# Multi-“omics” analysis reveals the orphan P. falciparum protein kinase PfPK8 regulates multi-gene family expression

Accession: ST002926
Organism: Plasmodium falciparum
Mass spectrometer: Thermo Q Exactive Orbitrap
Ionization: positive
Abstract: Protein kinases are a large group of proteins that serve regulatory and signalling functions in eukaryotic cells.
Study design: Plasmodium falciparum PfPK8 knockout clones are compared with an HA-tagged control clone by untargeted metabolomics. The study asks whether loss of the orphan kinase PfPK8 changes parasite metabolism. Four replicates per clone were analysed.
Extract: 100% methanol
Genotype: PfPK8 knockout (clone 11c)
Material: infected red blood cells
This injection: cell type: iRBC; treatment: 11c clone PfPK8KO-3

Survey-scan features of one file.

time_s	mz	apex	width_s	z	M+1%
916	359.156	6.0e5	11	1	21
916	371.036	2.4e5	13	-	-
916	526.373	2.1e5	28	-	-
916	278.098	1.8e5	13	-	-
916	452.359	1.8e5	26	-	-
916	163.075	1.6e5	10	-	-
916	204.134	1.3e5	10	-	-
916	452.118	1.1e5	7	-	-
916	527.070	1.1e5	10	-	-
917	155.043	1.0e6	16	-	-
918	86.060	7.5e5	6	1	5
918	507.181	4.3e5	12	1	26
918	136.589	2.4e5	14	-	-
918	147.113	1.5e5	9	-	-
918	236.124	1.5e5	6	-	-
918	732.271	1.1e5	10	-	-
919	123.040	1.6e5	11	-	-
919	332.258	1.1e5	19	-	-
920	231.026	2.3e5	11	-	-
920	523.154	1.5e5	13	-	-
920	474.185	1.3e5	10	-	-
920	246.145	1.1e5	13	-	-
921	253.008	2.1e5	12	-	-
921	184.051	1.8e5	11	-	-
922	100.112	2.3e5	7	-	-
922	348.071	1.5e5	13	-	-
922	222.029	1.5e5	10	-	-
923	122.586	9.7e5	17	-	-
923	272.172	5.7e5	17	-	-
923	316.161	2.7e5	20	-	-
923	111.044	2.6e5	212	-	-
923	266.148	2.6e5	10	-	-
923	453.276	2.1e5	41	-	-
923	133.086	1.9e5	4	-	-
923	146.165	1.9e5	9	-	-
923	132.066	1.9e5	87	-	-
923	302.565	1.6e5	9	-	-
923	178.059	1.2e5	9	-	-
923	113.060	1.2e5	5	-	-
923	378.212	1.2e5	9	-	-
923	248.053	1.1e5	9	-	-
924	315.158	2.8e5	11	-	-
924	169.086	2.4e5	110	-	-
924	156.091	2.3e5	22	-	-
924	473.236	1.4e5	8	-	-
924	284.172	1.3e5	12	-	-
924	234.077	1.3e5	8	-	-
924	307.213	1.2e5	21	-	-
925	330.073	2.4e5	11	-	-
925	333.177	1.6e5	10	-	-
925	439.143	1.2e5	5	-	-
925	205.069	1.2e5	7	-	-
925	314.096	1.1e5	4	-	-
925	335.192	1.1e5	10	-	-
925	243.059	1.1e5	5	-	-
925	260.053	1.1e5	4	-	-
926	270.069	2.9e5	7	-	-
926	415.229	2.8e5	9	-	-
926	304.032	1.0e5	6	-	-
927	235.092	9.1e5	15	1	10
927	296.116	1.1e5	10	-	-
927	142.948	1.1e5	5	-	-
928	306.058	3.1e5	7	-	-
928	342.142	2.0e5	6	-	-
928	347.249	1.4e5	6	-	-
928	345.141	1.3e5	10	-	-
928	238.045	1.3e5	7	-	-
928	270.118	1.2e5	5	-	-
928	346.041	1.2e5	17	-	-
929	411.926	1.2e5	3	-	-
930	292.114	8.7e5	9	1	12
930	221.077	8.6e5	13	1	10
930	394.104	1.8e5	9	-	-
930	85.064	1.2e5	370	-	-
931	120.966	2.9e5	12	-	-
931	256.928	2.1e5	11	-	-
931	218.943	2.1e5	14	-	-
931	329.244	1.5e5	46	-	-
931	213.178	1.4e5	4	-	-
931	235.172	1.3e5	18	-	-
931	349.766	1.2e5	11	-	-
931	213.016	1.1e5	8	-	-
932	174.016	4.4e5	6	-	-
932	437.133	4.2e5	12	1	20
932	152.055	3.8e5	4	-	-
932	491.892	3.7e5	8	-	-
932	438.842	3.0e5	11	-	-
932	360.140	2.5e5	20	-	-
932	260.149	2.3e5	404	-	-
932	100.112	2.2e5	14	-	-
932	336.894	2.0e5	16	-	-
932	120.065	1.2e5	39	-	-
932	417.161	1.2e5	16	-	-
932	217.067	1.1e5	11	-	-
932	419.315	1.1e5	34	-	-
932	462.348	1.1e5	19	-	-
933	414.882	3.2e5	13	-	-
933	341.054	2.6e5	17	-	-
933	90.055	1.2e5	19	-	-
934	476.199	2.3e5	16	1	14
